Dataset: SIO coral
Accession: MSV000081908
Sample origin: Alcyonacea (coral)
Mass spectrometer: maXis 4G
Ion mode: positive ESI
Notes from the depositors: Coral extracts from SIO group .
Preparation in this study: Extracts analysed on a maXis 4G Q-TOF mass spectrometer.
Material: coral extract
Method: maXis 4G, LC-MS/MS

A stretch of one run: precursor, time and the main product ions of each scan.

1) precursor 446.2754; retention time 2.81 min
mz: 136.062 | h: 100
mz: 446.274 | h: 56
mz: 444.261 | h: 42
mz: 137.042 | h: 15
mz: 137.063 | h: 13
mz: 105.070 | h: 9
mz: 264.127 | h: 8
mz: 428.262 | h: 8
mz: 193.124 | h: 8
mz: 308.205 | h: 7
mz: 95.064 | h: 7
mz: 134.918 | h: 7
mz: 238.064 | h: 7
mz: 211.132 | h: 7

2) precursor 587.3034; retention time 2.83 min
mz: 587.301 | h: 100
mz: 585.283 | h: 21
mz: 304.216 | h: 11
mz: 230.091 | h: 10
mz: 318.155 | h: 10
mz: 143.031 | h: 10
mz: 528.693 | h: 9
mz: 425.169 | h: 8
mz: 537.302 | h: 8
mz: 173.107 | h: 8
mz: 539.238 | h: 8
mz: 517.267 | h: 8
mz: 229.128 | h: 8
mz: 514.204 | h: 7

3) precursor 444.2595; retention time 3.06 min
mz: 136.062 | h: 100
mz: 444.259 | h: 74
mz: 137.064 | h: 12
mz: 137.047 | h: 9
mz: 136.028 | h: 5
mz: 161.096 | h: 5
mz: 133.100 | h: 4
mz: 109.067 | h: 4
mz: 291.198 | h: 4
mz: 119.035 | h: 4
mz: 109.101 | h: 4
mz: 162.076 | h: 4
mz: 299.100 | h: 3
mz: 427.224 | h: 3

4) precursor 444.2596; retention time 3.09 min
mz: 136.061 | h: 100
mz: 444.257 | h: 44
mz: 137.047 | h: 10
mz: 105.072 | h: 6
mz: 131.085 | h: 6
mz: 106.073 | h: 6
mz: 215.127 | h: 5
mz: 379.789 | h: 5
mz: 296.166 | h: 5
mz: 152.052 | h: 4
mz: 360.205 | h: 4
mz: 193.083 | h: 4
mz: 254.123 | h: 4
mz: 415.899 | h: 4

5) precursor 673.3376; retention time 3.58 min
mz: 673.339 | h: 100
mz: 511.290 | h: 47
mz: 512.289 | h: 21
mz: 177.162 | h: 10
mz: 671.828 | h: 10
mz: 163.062 | h: 8
mz: 228.065 | h: 7
mz: 353.164 | h: 7
mz: 524.247 | h: 7
mz: 333.139 | h: 6
mz: 147.111 | h: 6
mz: 219.203 | h: 6
mz: 271.069 | h: 6
mz: 512.120 | h: 6

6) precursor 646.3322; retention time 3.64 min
mz: 211.202 | h: 100
mz: 303.249 | h: 100
mz: 285.241 | h: 54
mz: 333.155 | h: 32
mz: 286.244 | h: 32
mz: 646.337 | h: 31
mz: 163.057 | h: 28
mz: 567.213 | h: 25
mz: 275.117 | h: 23
mz: 585.225 | h: 23
mz: 241.134 | h: 22
mz: 447.286 | h: 22
mz: 252.737 | h: 22
mz: 334.154 | h: 22

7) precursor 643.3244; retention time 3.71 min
mz: 643.322 | h: 100
mz: 377.204 | h: 95
mz: 303.250 | h: 61
mz: 573.242 | h: 26
mz: 285.241 | h: 23
mz: 211.205 | h: 23
mz: 378.206 | h: 22
mz: 557.247 | h: 18
mz: 379.258 | h: 13
mz: 529.261 | h: 12
mz: 615.323 | h: 12
mz: 333.152 | h: 12
mz: 585.228 | h: 12
mz: 266.173 | h: 11

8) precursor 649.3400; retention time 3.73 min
mz: 649.340 | h: 100
mz: 487.286 | h: 17
mz: 488.291 | h: 7
mz: 646.332 | h: 6
mz: 333.155 | h: 4
mz: 647.329 | h: 4
mz: 347.093 | h: 3
mz: 311.066 | h: 2
mz: 262.140 | h: 2
mz: 487.185 | h: 2
mz: 211.206 | h: 2
mz: 455.104 | h: 2
mz: 334.160 | h: 2
mz: 293.055 | h: 1

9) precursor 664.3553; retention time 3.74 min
mz: 664.358 | h: 100
mz: 306.163 | h: 35
mz: 568.300 | h: 22
mz: 401.240 | h: 20
mz: 567.305 | h: 20
mz: 286.105 | h: 15
mz: 569.301 | h: 12
mz: 307.166 | h: 10
mz: 471.246 | h: 10
mz: 210.108 | h: 9
mz: 419.245 | h: 9
mz: 472.254 | h: 7
mz: 164.982 | h: 7
mz: 401.171 | h: 7

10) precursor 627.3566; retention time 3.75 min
mz: 303.251 | h: 100
mz: 285.242 | h: 55
mz: 211.205 | h: 25
mz: 163.060 | h: 14
mz: 304.256 | h: 14
mz: 286.246 | h: 10
mz: 123.115 | h: 9
mz: 109.102 | h: 8
mz: 212.208 | h: 5
mz: 325.114 | h: 4
mz: 111.116 | h: 4
mz: 305.263 | h: 4
mz: 145.051 | h: 4
mz: 229.216 | h: 3

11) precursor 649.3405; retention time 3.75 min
mz: 649.340 | h: 100
mz: 487.288 | h: 28
mz: 488.289 | h: 8
mz: 646.832 | h: 6
mz: 646.332 | h: 5
mz: 333.156 | h: 5
mz: 647.332 | h: 4
mz: 347.094 | h: 4
mz: 333.658 | h: 3
mz: 252.130 | h: 3
mz: 261.137 | h: 2
mz: 311.061 | h: 2
mz: 228.056 | h: 2
mz: 303.252 | h: 2

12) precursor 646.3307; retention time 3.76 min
mz: 303.252 | h: 100
mz: 285.240 | h: 42
mz: 333.156 | h: 38
mz: 211.204 | h: 35
mz: 646.331 | h: 23
mz: 304.255 | h: 20
mz: 333.656 | h: 16
mz: 487.285 | h: 13
mz: 252.130 | h: 11
mz: 286.244 | h: 10
mz: 163.059 | h: 9
mz: 465.305 | h: 8
mz: 212.208 | h: 8
mz: 643.275 | h: 6
